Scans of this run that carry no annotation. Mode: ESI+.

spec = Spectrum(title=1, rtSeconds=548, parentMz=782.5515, data=[(117.094,74),(140.954,63),(184.075,999),(186.078,78),(200.949,62),(204.049,67),(226.963,118),(310.939,63),(446.906,95),(514.877,62),(533.214,72),(657.266,67),(672.161,62),(695.103,72),(741.755,63),(764.559,266),(766.541,62),(779.568,180)])

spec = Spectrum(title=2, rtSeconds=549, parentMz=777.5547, data=[(93.068,640),(122.948,769),(133.099,666),(167.109,743),(184.066,653),(200.952,666),(216.930,576),(226.951,653),(249.142,576),(284.894,704),(438.495,999),(439.219,679),(443.259,666),(449.330,807),(515.907,666),(542.820,679),(554.380,602),(575.223,589)])

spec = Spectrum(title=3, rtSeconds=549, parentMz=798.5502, data=[(158.963,141),(175.159,144),(184.076,999),(191.126,139),(195.114,181),(204.037,153),(210.082,139),(222.096,181),(269.191,144),(307.168,150),(332.293,173),(362.920,136),(389.842,144),(439.212,159),(466.221,178),(493.292,153),(753.154,153),(767.581,153)])

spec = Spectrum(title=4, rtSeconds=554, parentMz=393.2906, data=[(121.024,36),(137.089,52),(149.024,999),(150.033,104),(167.140,45),(179.182,34),(189.051,65),(193.112,37),(200.950,65),(220.063,37),(226.947,33),(254.113,41),(281.172,155),(282.176,53),(283.179,37),(322.241,36),(377.232,31),(393.296,403)])

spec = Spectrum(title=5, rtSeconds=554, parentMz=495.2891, data=[(158.964,999),(209.076,607),(210.073,690),(216.909,452),(220.932,607),(224.946,797),(249.116,690),(249.188,630),(299.142,702),(301.207,547),(333.167,654),(381.298,583),(394.297,535),(407.040,547),(456.763,832),(481.254,500),(491.714,440),(493.463,713)])

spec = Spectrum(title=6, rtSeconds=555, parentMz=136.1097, data=[(91.054,84),(92.057,76),(94.073,78),(105.055,54),(106.067,246),(107.069,56),(108.081,61),(118.066,76),(119.077,78),(120.082,384),(120.102,54),(120.889,40),(121.090,999),(122.092,182),(132.162,34),(133.113,55),(134.097,110)])

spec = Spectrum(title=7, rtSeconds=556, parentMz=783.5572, data=[(184.077,234),(217.115,73),(226.950,104),(240.122,77),(310.925,70),(391.211,68),(392.243,88),(393.299,999),(394.305,200),(410.281,77),(413.269,684),(414.275,159),(425.183,72),(430.919,65),(446.907,73),(667.413,70),(764.540,68),(769.701,65)])

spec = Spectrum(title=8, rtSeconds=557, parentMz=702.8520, data=[(158.964,179),(200.957,137),(226.953,999),(253.104,113),(276.940,135),(291.127,131),(294.941,184),(310.926,117),(336.925,120),(362.927,317),(390.877,120),(414.268,140),(445.308,133),(465.222,124),(500.966,113),(505.256,122),(601.508,117),(629.486,120)])

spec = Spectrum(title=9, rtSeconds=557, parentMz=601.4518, data=[(179.082,552),(192.919,620),(200.952,505),(226.954,976),(242.940,586),(262.924,632),(263.131,540),(278.987,437),(299.140,620),(312.969,471),(315.339,586),(329.249,999),(331.254,448),(398.230,391),(430.937,437),(465.244,494),(491.276,666),(598.369,563)])

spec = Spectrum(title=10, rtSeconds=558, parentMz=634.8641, data=[(99.082,113),(133.105,192),(158.966,361),(166.067,134),(187.117,128),(226.953,999),(227.948,107),(228.958,103),(243.930,102),(266.205,139),(285.136,103),(291.214,109),(291.914,122),(294.945,117),(307.172,100),(333.244,213),(362.930,152),(633.290,105)])

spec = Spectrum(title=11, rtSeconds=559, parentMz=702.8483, data=[(141.145,134),(158.964,435),(226.951,999),(227.951,123),(243.942,110),(292.959,116),(294.936,173),(310.922,110),(320.854,132),(336.924,127),(362.852,105),(362.922,349),(364.924,130),(393.298,110),(397.225,103),(438.946,103),(472.897,103),(498.900,119)])

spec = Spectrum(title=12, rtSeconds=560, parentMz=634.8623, data=[(155.090,97),(158.962,93),(189.161,118),(196.122,88),(226.953,999),(227.956,100),(293.132,111),(294.947,90),(327.338,86),(331.220,93),(369.267,84),(425.253,100),(489.348,91),(500.412,88),(586.523,98),(631.520,90),(632.383,84),(633.131,102)])

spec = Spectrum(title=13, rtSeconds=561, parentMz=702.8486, data=[(158.961,141),(195.062,124),(201.129,122),(226.953,999),(294.945,212),(303.004,145),(314.939,122),(329.243,117),(333.285,148),(362.930,324),(363.926,250),(393.324,126),(398.241,134),(437.817,114),(498.923,119),(532.402,162),(534.760,134),(540.908,136)])

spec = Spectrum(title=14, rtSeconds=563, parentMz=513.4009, data=[(107.966,538),(112.088,999),(128.955,589),(158.968,794),(175.955,563),(176.066,602),(201.964,563),(209.149,666),(226.949,832),(240.905,563),(243.989,705),(335.216,768),(336.807,551),(353.114,589),(379.184,896),(453.291,551),(511.351,615),(511.428,692)])

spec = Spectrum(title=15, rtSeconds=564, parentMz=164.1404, data=[(94.073,95),(95.071,103),(106.077,151),(107.069,99),(109.092,110),(119.070,174),(120.079,86),(121.083,105),(122.090,65),(132.083,183),(134.096,555),(135.069,99),(135.105,999),(136.103,144),(148.110,293),(149.119,190),(150.124,103),(164.141,120)])

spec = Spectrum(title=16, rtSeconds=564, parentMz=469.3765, data=[(109.101,746),(129.992,492),(197.979,447),(200.949,999),(200.975,894),(221.118,656),(226.954,939),(250.194,999),(269.109,566),(307.160,715),(331.248,402),(333.084,566),(341.232,730),(377.217,388),(424.743,447),(463.700,313),(466.533,358),(467.849,417)])

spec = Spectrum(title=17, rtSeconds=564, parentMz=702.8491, data=[(158.970,122),(207.090,103),(218.936,87),(226.952,999),(227.958,109),(228.954,96),(265.140,96),(285.014,82),(290.178,82),(331.223,107),(337.160,77),(362.925,136),(430.925,170),(431.934,96),(485.910,79),(498.913,96),(601.477,112),(700.469,101)])

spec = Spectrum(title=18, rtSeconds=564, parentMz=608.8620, data=[(129.992,112),(158.952,131),(200.952,999),(201.958,126),(226.947,136),(243.948,116),(249.158,114),(252.881,107),(265.977,143),(268.947,136),(270.986,116),(283.095,133),(301.224,129),(393.310,119),(434.871,116),(576.883,172),(605.401,112),(606.413,131)])

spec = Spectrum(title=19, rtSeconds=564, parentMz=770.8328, data=[(158.964,195),(184.074,999),(192.026,195),(226.779,223),(226.953,907),(227.957,155),(295.939,180),(341.243,166),(362.925,435),(414.268,166),(422.882,183),(430.912,229),(465.236,155),(483.395,157),(498.904,183),(623.305,269),(632.356,203),(652.868,166)])

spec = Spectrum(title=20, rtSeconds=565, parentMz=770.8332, data=[(158.966,332),(184.074,928),(185.077,428),(226.951,999),(228.955,323),(294.936,292),(327.136,177),(362.854,164),(362.926,741),(363.942,282),(427.862,168),(430.917,751),(431.924,177),(590.756,164),(634.581,155),(744.825,171),(756.356,161),(768.776,174)])

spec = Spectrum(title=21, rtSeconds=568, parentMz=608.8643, data=[(179.071,91),(200.894,106),(200.954,999),(226.954,91),(239.124,119),(271.971,76),(289.071,93),(293.177,89),(295.122,89),(311.940,96),(330.945,79),(336.927,266),(470.774,93),(561.242,81),(579.143,93),(579.862,104),(593.454,79),(605.441,85)])

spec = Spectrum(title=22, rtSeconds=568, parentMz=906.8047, data=[(158.976,107),(197.980,120),(226.953,431),(362.925,173),(413.273,115),(430.918,999),(432.924,130),(463.895,112),(472.897,135),(498.904,278),(566.892,212),(567.910,133),(569.865,145),(626.830,112),(634.872,257),(650.874,112),(692.848,112),(702.927,133)])

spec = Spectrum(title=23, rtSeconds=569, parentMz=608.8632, data=[(158.962,125),(200.955,999),(202.961,125),(226.956,250),(239.102,155),(249.139,170),(258.031,118),(268.949,180),(310.925,115),(336.931,193),(336.986,170),(337.922,158),(378.905,120),(404.924,123),(452.791,118),(479.842,145),(497.389,125),(605.896,190)])

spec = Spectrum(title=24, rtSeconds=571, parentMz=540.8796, data=[(104.912,85),(128.951,90),(129.983,135),(132.991,133),(135.007,75),(197.975,138),(200.954,999),(201.955,92),(202.955,82),(226.959,124),(237.158,98),(241.109,89),(252.878,94),(341.134,76),(401.272,83),(538.802,89),(539.218,76),(539.354,90)])

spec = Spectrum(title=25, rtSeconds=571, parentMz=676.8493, data=[(174.937,196),(200.953,999),(226.952,374),(252.875,158),(265.961,268),(268.943,185),(270.975,158),(289.142,179),(294.930,237),(306.174,161),(307.195,158),(336.926,474),(337.977,151),(393.303,155),(433.371,165),(465.941,230),(480.801,165),(481.831,179)])

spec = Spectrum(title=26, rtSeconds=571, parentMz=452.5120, data=[(90.974,832),(138.090,741),(142.938,514),(181.081,999),(184.885,651),(190.939,651),(200.959,590),(224.890,560),(256.298,832),(279.122,529),(351.175,635),(381.303,696),(382.333,666),(387.201,575),(407.218,832),(414.264,575),(433.268,514),(450.389,635)])

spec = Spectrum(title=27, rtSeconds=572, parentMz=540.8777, data=[(135.004,150),(158.966,248),(159.960,142),(200.034,161),(200.952,999),(201.955,112),(243.944,106),(248.178,158),(260.116,104),(266.987,115),(336.937,136),(384.893,123),(407.297,112),(473.129,123),(510.329,123),(516.330,115),(538.579,104),(539.341,123)])

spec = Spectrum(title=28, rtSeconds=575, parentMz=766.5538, data=[(107.968,146),(124.996,157),(184.072,999),(226.954,248),(233.033,152),(243.946,141),(282.899,146),(311.933,136),(336.926,163),(362.923,261),(391.309,144),(397.145,133),(486.398,165),(490.859,144),(497.100,152),(705.565,155),(725.850,146),(766.565,213)])

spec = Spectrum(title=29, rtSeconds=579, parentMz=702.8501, data=[(158.964,103),(186.100,120),(200.953,230),(226.952,999),(228.955,145),(247.208,125),(267.157,109),(273.209,93),(295.947,136),(310.943,87),(329.242,98),(362.929,255),(363.936,89),(375.141,132),(394.883,100),(430.910,166),(501.873,95),(563.512,93)])

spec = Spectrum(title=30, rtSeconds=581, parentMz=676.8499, data=[(172.125,165),(195.062,191),(200.953,721),(202.947,171),(268.966,168),(294.943,181),(309.153,236),(336.929,999),(351.251,194),(404.918,504),(405.927,336),(406.914,168),(441.304,184),(466.522,204),(472.903,310),(473.911,217),(494.142,197),(643.430,239)])

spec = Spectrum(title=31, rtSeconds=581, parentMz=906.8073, data=[(158.965,277),(226.953,586),(227.955,146),(294.945,181),(296.194,161),(310.210,152),(362.931,288),(430.915,999),(466.527,155),(480.837,149),(498.900,324),(499.899,232),(525.828,166),(566.907,274),(700.081,158),(765.549,164),(809.872,149),(819.113,172)])

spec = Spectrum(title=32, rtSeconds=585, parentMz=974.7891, data=[(120.987,175),(158.966,363),(226.954,360),(227.957,166),(242.930,172),(333.954,161),(362.927,196),(364.947,137),(429.082,146),(430.914,999),(498.911,155),(541.323,146),(566.901,175),(568.904,166),(702.872,166),(703.867,140),(767.041,184),(804.110,146)])

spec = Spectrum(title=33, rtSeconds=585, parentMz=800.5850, data=[(134.995,176),(184.075,335),(200.953,179),(219.176,229),(226.951,999),(249.108,206),(259.917,199),(321.860,193),(324.178,186),(362.938,173),(378.919,199),(394.892,206),(412.258,212),(430.913,322),(441.296,242),(517.382,173),(573.816,229),(591.159,169)])

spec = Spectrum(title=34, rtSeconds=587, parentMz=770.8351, data=[(135.005,106),(158.969,211),(185.083,107),(226.954,999),(235.121,96),(265.966,98),(294.941,345),(296.885,213),(350.196,100),(351.220,106),(362.929,450),(385.242,94),(429.061,119),(430.918,249),(447.901,100),(472.966,122),(635.384,121),(702.884,109)])

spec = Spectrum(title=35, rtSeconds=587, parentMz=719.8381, data=[(150.063,173),(226.953,999),(242.935,504),(243.943,272),(265.955,170),(294.943,495),(310.925,269),(311.150,179),(362.925,346),(379.922,328),(381.308,241),(432.242,170),(446.899,238),(447.905,195),(466.534,266),(717.416,223),(717.458,238),(717.573,210)])

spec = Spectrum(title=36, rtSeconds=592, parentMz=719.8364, data=[(158.962,370),(193.095,156),(200.952,324),(226.952,999),(230.122,195),(242.939,183),(243.943,419),(254.104,158),(268.121,163),(276.177,156),(296.902,156),(311.926,156),(362.926,151),(378.715,210),(378.914,188),(379.916,151),(455.318,154),(651.792,163)])

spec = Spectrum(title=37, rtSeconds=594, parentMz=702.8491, data=[(158.965,85),(226.951,999),(227.049,59),(227.962,53),(263.125,86),(270.992,53),(294.942,104),(305.171,59),(310.935,65),(329.248,68),(345.222,59),(351.182,58),(362.854,54),(362.929,237),(430.911,209),(430.959,68),(466.538,76),(700.589,59)])

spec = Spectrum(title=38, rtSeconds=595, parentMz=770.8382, data=[(158.965,181),(184.070,218),(226.952,926),(227.953,122),(294.936,310),(300.134,132),(336.927,100),(347.904,94),(362.928,999),(363.920,130),(378.339,92),(399.205,119),(430.909,421),(435.935,103),(455.301,120),(465.198,96),(570.860,96),(573.447,105)])

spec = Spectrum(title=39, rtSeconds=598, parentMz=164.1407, data=[(93.072,92),(95.075,92),(107.073,93),(115.057,112),(118.966,90),(119.070,92),(120.083,138),(121.085,178),(122.099,106),(123.095,101),(131.072,150),(134.097,639),(135.103,999),(135.129,83),(136.107,245),(147.091,92),(148.114,219),(149.121,141)])

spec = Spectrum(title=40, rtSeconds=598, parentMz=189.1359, data=[(91.916,112),(100.958,139),(113.118,197),(121.087,141),(129.967,88),(131.058,153),(132.083,103),(134.097,999),(135.099,407),(149.121,784),(149.165,130),(150.124,150),(158.101,124),(161.821,80),(162.130,91),(174.131,345),(175.098,127),(175.142,200)])

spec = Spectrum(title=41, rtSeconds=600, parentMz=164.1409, data=[(105.069,60),(107.072,191),(117.068,65),(119.062,58),(120.081,218),(121.089,206),(122.099,82),(132.082,55),(134.098,771),(134.130,74),(135.104,999),(136.087,93),(136.108,163),(137.115,78),(147.102,65),(148.113,234),(149.119,305),(164.145,357)])

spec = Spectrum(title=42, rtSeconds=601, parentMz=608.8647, data=[(85.978,110),(101.061,96),(158.967,171),(200.954,999),(201.957,115),(226.950,273),(227.963,92),(268.941,135),(272.982,98),(311.319,100),(336.930,188),(362.306,135),(378.902,102),(431.312,110),(478.331,117),(488.839,150),(518.315,94),(607.358,94)])

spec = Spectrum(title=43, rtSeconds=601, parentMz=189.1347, data=[(108.904,169),(118.966,75),(119.066,86),(128.960,65),(132.070,54),(134.098,999),(135.101,119),(145.172,58),(146.095,108),(148.124,121),(149.120,288),(158.094,88),(160.104,77),(161.117,83),(173.106,165),(174.133,144),(175.085,110),(175.133,123)])

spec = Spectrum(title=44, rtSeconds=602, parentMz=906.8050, data=[(158.963,217),(174.954,121),(192.913,147),(200.956,175),(218.926,145),(226.956,532),(254.943,114),(286.954,124),(293.958,145),(294.941,219),(346.797,117),(362.928,744),(430.857,112),(430.917,999),(456.786,112),(498.908,369),(580.807,114),(727.806,138)])

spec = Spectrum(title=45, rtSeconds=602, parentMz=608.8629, data=[(135.001,109),(197.980,107),(200.954,999),(201.021,107),(226.957,230),(267.116,143),(271.108,107),(281.001,123),(283.231,118),(297.198,120),(308.324,116),(336.931,379),(365.301,123),(404.905,105),(455.239,105),(474.400,123),(478.327,109),(497.381,105)])

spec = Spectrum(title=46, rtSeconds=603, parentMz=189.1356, data=[(100.952,192),(118.969,122),(120.963,153),(134.096,999),(135.099,170),(146.093,192),(147.098,116),(148.972,102),(149.119,778),(150.131,130),(158.101,79),(159.091,153),(160.099,175),(161.105,164),(171.094,48),(172.112,167),(173.128,130),(174.117,156)])

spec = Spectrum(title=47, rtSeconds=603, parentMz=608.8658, data=[(129.999,81),(135.004,78),(158.966,204),(193.084,69),(200.953,999),(200.992,97),(201.957,69),(226.950,129),(271.015,87),(294.940,93),(330.897,70),(336.924,139),(345.126,75),(358.843,74),(363.252,72),(378.927,74),(606.439,81),(607.301,95)])

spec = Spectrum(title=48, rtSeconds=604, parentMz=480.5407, data=[(128.955,175),(141.983,133),(158.965,111),(164.939,136),(200.953,104),(208.945,116),(230.928,178),(239.086,111),(243.283,145),(277.137,121),(278.929,126),(325.145,109),(338.217,106),(343.136,150),(408.889,116),(413.283,126),(441.290,118),(480.547,999)])

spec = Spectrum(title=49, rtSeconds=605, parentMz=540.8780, data=[(101.032,109),(129.990,251),(131.850,129),(135.005,232),(158.966,307),(181.081,116),(200.951,999),(226.945,131),(252.125,109),(265.958,107),(295.152,122),(298.922,107),(375.171,105),(377.264,109),(385.276,107),(469.366,118),(470.363,131),(539.282,159)])

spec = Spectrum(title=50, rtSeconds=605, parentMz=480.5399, data=[(129.985,337),(196.146,389),(219.075,505),(281.301,442),(282.279,494),(330.879,600),(341.089,410),(343.140,389),(345.137,347),(348.168,358),(352.250,463),(353.121,347),(363.302,736),(393.204,600),(413.254,410),(414.276,421),(442.303,263),(478.524,999)])

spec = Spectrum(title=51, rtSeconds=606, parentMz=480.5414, data=[(177.090,457),(182.096,590),(182.999,523),(208.942,362),(225.168,343),(226.952,381),(230.933,495),(232.918,542),(242.289,999),(251.164,571),(279.160,638),(281.139,400),(325.175,371),(376.281,343),(406.276,552),(409.210,457),(437.826,438),(478.338,476)])

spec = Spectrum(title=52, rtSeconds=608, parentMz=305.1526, data=[(143.088,233),(150.071,257),(191.068,323),(212.239,999),(222.123,221),(259.203,233),(268.219,227)])

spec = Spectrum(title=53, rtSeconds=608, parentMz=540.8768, data=[(130.991,60),(135.000,85),(158.963,215),(200.953,999),(201.959,111),(226.953,89),(262.891,103),(268.943,68),(270.977,72),(298.909,107),(320.863,83),(323.161,136),(336.927,91),(375.254,68),(416.341,89),(470.335,134),(471.333,64),(537.607,87)])

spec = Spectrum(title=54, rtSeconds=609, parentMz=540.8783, data=[(115.110,122),(129.983,109),(132.991,122),(158.961,141),(184.885,98),(200.952,999),(200.986,100),(247.920,102),(253.878,117),(254.281,102),(267.117,107),(337.182,113),(337.954,141),(339.169,126),(407.180,120),(538.597,209),(539.267,113),(539.304,128)])

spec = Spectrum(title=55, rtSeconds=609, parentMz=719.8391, data=[(133.977,182),(158.964,407),(200.949,271),(226.954,999),(242.939,162),(275.199,162),(283.967,191),(291.260,150),(310.929,355),(362.930,162),(378.922,243),(379.915,208),(401.933,176),(467.298,150),(469.943,156),(560.834,167),(716.592,153),(718.165,222)])

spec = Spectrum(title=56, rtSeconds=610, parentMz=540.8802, data=[(135.004,112),(158.964,297),(181.081,110),(197.984,112),(200.951,999),(201.954,147),(227.959,123),(311.953,108),(329.234,123),(347.144,128),(354.202,132),(446.894,136),(470.335,161),(471.325,136),(475.313,121),(501.203,114),(509.340,117),(539.300,132)])

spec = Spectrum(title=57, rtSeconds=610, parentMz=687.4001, data=[(158.973,333),(226.952,999),(270.963,349),(279.161,333),(298.904,344),(336.934,377),(338.155,322),(464.931,355),(469.327,513),(537.854,289),(569.916,316),(614.527,360),(621.533,327),(660.845,322),(683.428,333),(684.406,306),(685.429,300),(685.578,513)])

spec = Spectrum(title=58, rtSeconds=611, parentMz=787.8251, data=[(129.985,166),(158.966,583),(184.077,227),(226.954,999),(242.928,195),(243.946,234),(265.961,163),(310.931,269),(378.921,487),(379.921,323),(393.306,192),(430.901,224),(446.892,288),(481.870,179),(514.895,237),(651.862,179),(729.487,166),(784.610,195)])

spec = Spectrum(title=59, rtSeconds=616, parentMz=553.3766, data=[(158.966,140),(197.975,140),(200.956,130),(226.950,273),(263.199,276),(264.200,140),(313.183,999),(314.184,260),(315.171,146),(339.138,130),(488.443,133),(515.316,169),(518.334,164),(537.511,148),(542.130,135),(550.636,351),(551.352,138),(551.630,234)])

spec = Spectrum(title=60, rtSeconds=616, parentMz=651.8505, data=[(157.105,200),(158.963,310),(174.948,207),(175.961,210),(177.053,179),(200.952,183),(226.955,999),(227.956,207),(236.133,183),(239.968,207),(242.968,172),(243.957,245),(285.113,186),(378.913,186),(379.170,190),(406.224,190),(437.784,193),(540.834,179)])

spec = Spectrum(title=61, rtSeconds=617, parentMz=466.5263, data=[(129.991,671),(137.136,805),(158.968,865),(182.083,731),(197.980,820),(205.157,715),(230.063,641),(237.116,984),(242.295,880),(243.289,835),(247.096,835),(279.167,761),(295.151,820),(309.171,745),(329.178,671),(406.216,701),(464.381,805),(464.515,999)])

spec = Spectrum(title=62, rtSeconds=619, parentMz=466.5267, data=[(129.985,633),(158.965,999),(167.070,593),(171.003,475),(174.990,376),(226.949,425),(243.290,346),(249.148,554),(270.317,495),(279.242,336),(296.189,524),(307.150,524),(329.170,623),(405.228,406),(406.266,396),(441.124,455),(447.260,416),(463.290,257)])

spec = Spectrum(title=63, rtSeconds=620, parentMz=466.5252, data=[(128.955,802),(129.982,917),(135.011,934),(158.965,999),(182.893,901),(200.969,753),(232.246,851),(265.111,737),(270.311,688),(298.908,737),(301.207,802),(309.134,950),(318.170,622),(329.162,786),(385.174,917),(401.303,851),(419.191,786),(463.302,819)])

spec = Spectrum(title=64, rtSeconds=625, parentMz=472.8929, data=[(130.996,146),(132.965,123),(133.064,120),(135.005,169),(156.996,115),(158.964,141),(159.967,128),(172.014,105),(197.077,118),(200.952,999),(203.025,102),(207.106,120),(226.946,205),(243.934,169),(268.962,125),(407.035,118),(416.330,102),(471.328,184)])

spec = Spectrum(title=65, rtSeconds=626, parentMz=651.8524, data=[(109.968,197),(159.973,181),(175.961,174),(200.954,184),(226.954,999),(242.931,301),(243.946,244),(244.985,171),(265.955,193),(352.931,219),(363.147,187),(366.233,187),(383.143,184),(535.325,184),(539.278,184),(604.814,193),(649.427,333),(649.950,190)])

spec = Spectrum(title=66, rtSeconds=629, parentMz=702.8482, data=[(135.000,77),(226.952,999),(227.956,94),(245.122,54),(255.945,55),(294.943,98),(295.943,52),(362.927,394),(363.929,57),(364.289,74),(415.878,50),(422.949,62),(430.913,112),(431.917,51),(436.884,50),(562.388,59),(626.870,73),(665.450,68)])

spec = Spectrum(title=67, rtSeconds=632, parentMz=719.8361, data=[(132.986,176),(158.965,379),(200.952,145),(226.951,999),(227.957,217),(230.117,176),(239.956,145),(242.939,250),(243.939,225),(311.927,255),(329.254,148),(343.931,178),(378.917,321),(380.923,151),(404.910,214),(430.931,176),(673.850,156),(715.663,167)])

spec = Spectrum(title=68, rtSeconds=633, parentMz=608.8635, data=[(137.133,109),(158.965,105),(182.095,117),(197.987,145),(200.955,999),(226.951,490),(250.113,115),(283.276,115),(329.238,107),(336.931,386),(341.909,111),(365.140,121),(490.448,111),(526.240,133),(560.967,119),(605.434,123),(606.500,105),(607.303,143)])

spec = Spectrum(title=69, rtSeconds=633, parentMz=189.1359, data=[(100.960,104),(133.082,149),(134.096,916),(135.099,418),(144.080,134),(148.119,161),(149.120,999),(158.096,95),(159.101,182),(160.109,110),(161.104,137),(171.089,170),(172.111,191),(173.106,182),(174.138,164),(189.138,152)])

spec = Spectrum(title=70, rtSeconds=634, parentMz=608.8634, data=[(135.005,141),(158.965,252),(200.952,999),(226.953,351),(256.237,141),(270.975,157),(272.992,186),(287.118,146),(294.934,144),(311.149,141),(335.154,138),(336.927,279),(366.903,144),(379.188,205),(379.913,141),(400.256,138),(441.224,149),(568.473,154)])

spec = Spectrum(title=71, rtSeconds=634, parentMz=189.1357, data=[(100.956,97),(106.909,130),(118.069,106),(119.851,99),(120.967,106),(128.962,130),(134.097,999),(135.101,213),(146.082,102),(148.107,111),(149.121,659),(159.102,71),(160.093,123),(160.110,163),(173.121,76),(174.114,203),(174.133,85),(189.139,102)])

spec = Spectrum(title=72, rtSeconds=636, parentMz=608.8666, data=[(129.987,220),(137.060,178),(141.012,131),(158.961,178),(200.951,999),(226.949,259),(242.944,127),(243.021,109),(255.240,125),(265.230,144),(268.957,107),(270.979,170),(294.929,140),(309.202,146),(336.923,236),(362.938,121),(404.910,162),(606.385,113)])

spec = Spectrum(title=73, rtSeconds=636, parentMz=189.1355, data=[(54.001,195),(115.048,102),(118.064,144),(119.078,91),(119.951,110),(120.079,105),(134.097,823),(139.069,62),(146.112,198),(147.105,133),(148.111,141),(149.121,999),(150.121,159),(159.104,125),(160.103,79),(173.106,116),(174.117,340),(175.136,144)])

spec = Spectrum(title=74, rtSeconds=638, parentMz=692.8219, data=[(107.086,177),(129.985,189),(137.065,177),(158.965,272),(200.952,236),(213.203,160),(216.925,355),(218.921,313),(226.952,999),(250.144,171),(282.908,189),(294.937,171),(336.930,287),(352.891,157),(354.903,260),(400.901,165),(540.882,287),(557.865,207)])

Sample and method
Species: Acropora yongei
Mass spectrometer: maXis
Preparation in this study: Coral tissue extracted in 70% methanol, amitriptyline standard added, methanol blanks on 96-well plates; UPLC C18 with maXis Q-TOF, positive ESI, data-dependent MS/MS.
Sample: material: coral tissue extract; extract: 70% methanol; method: C18 UPLC, positive ESI, maXis Q-TOF
Project: Coral response to environmental and endogenous stimuli
Repository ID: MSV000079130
